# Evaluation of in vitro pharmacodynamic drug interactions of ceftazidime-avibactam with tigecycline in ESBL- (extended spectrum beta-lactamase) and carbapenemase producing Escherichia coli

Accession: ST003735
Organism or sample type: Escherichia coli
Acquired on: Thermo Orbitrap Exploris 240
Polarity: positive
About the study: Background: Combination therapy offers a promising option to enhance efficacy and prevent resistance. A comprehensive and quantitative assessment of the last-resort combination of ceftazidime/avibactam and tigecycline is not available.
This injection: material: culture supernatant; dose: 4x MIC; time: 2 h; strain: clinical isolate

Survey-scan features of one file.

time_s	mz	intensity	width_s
1	72.0806	1.9e6	3
3	130.0497	9.5e5	5
3	60.0443	8.8e5	10
4	132.0653	1.8e6	11
5	86.0963	4.1e6	7
7	150.0581	2.2e6	4
8	130.0497	9.4e5	4
9	72.0806	1.9e6	13
13	120.0653	1.2e6	6
15	118.0861	2.5e6	4
15	130.0497	9.5e5	6
15	60.0442	8.3e5	6
17	132.0653	1.8e6	6
19	120.0653	1.1e6	5
23	76.0391	5.3e5	12
24	120.0653	1.1e6	5
24	60.0443	9.1e5	15
26	130.0496	9.1e5	8
27	72.0806	1.9e6	14
28	132.1017	5.5e6	7
28	132.0653	1.8e6	11
28	86.0962	4.2e6	16
28	60.0442	8.7e5	13
30	118.0860	2.6e6	13
31	72.0806	1.8e6	7
31	90.0547	1.7e6	5
35	86.0962	4.1e6	7
36	132.0653	1.8e6	61
36	90.0547	1.6e6	6
38	70.0650	2.8e6	21
39	72.0806	2.0e6	14
40	76.0391	5.1e5	21
41	708.5103	1.7e6	5
41	654.3310	6.4e5	5
42	628.1939	1.2e6	7
42	130.0497	1.0e6	18
42	685.4346	9.2e5	9
42	60.0443	9.0e5	12
42	371.1010	8.2e5	7
42	702.2124	7.6e5	8
42	554.1753	6.5e5	5
42	530.3471	6.5e5	4
43	485.2894	5.1e6	6
43	502.3160	3.3e6	6
43	468.3892	2.2e6	6
43	556.4414	1.9e6	6
43	424.3631	1.9e6	6
43	600.4674	1.7e6	6
43	644.4934	1.1e6	6
43	363.3103	1.1e6	6
43	482.4047	1.0e6	6
43	226.1800	1.0e6	9
43	526.4310	9.6e5	6
43	333.2997	9.5e5	6
43	570.4569	8.3e5	6
43	438.3787	8.2e5	6
43	350.3262	7.9e5	6
43	406.2434	7.2e5	6
43	614.4830	7.1e5	6
43	688.5196	7.0e5	6
43	319.2840	6.5e5	6
43	452.3943	6.2e5	6
43	658.5089	5.6e5	6
43	496.4204	5.6e5	6
43	732.5456	5.6e5	6
43	540.4465	5.4e5	6
43	507.2712	5.3e5	5
43	399.2504	5.2e5	6
43	394.3525	5.2e5	6
44	318.2400	2.1e6	5
44	512.4153	2.0e6	6
44	504.3233	1.0e6	7
44	380.3369	1.0e6	6
44	279.2316	8.8e5	6
44	475.2971	5.5e5	7
45	280.2633	5.9e6	6
45	536.1649	2.7e6	7
45	268.2270	2.3e6	6
45	432.2379	1.9e6	6
45	697.4522	9.5e5	5
45	675.4392	7.3e5	5
45	653.4261	6.7e5	5
45	320.2557	6.5e5	6
45	763.4913	6.1e5	5
45	785.5044	5.9e5	5
45	778.5155	5.8e5	11
45	270.2426	5.5e5	6
46	338.3415	3.4e6	8
46	294.2425	3.1e6	6
46	312.2531	1.4e6	6
46	292.2270	1.2e6	6
46	310.2374	9.7e5	5
46	719.4652	8.6e5	6
46	334.2349	7.7e5	6
46	741.4784	7.5e5	6
46	336.2507	7.3e5	6
46	263.2368	6.5e5	6
46	322.1582	5.7e5	5
46	338.2662	5.1e5	5
47	387.1929	4.7e6	5
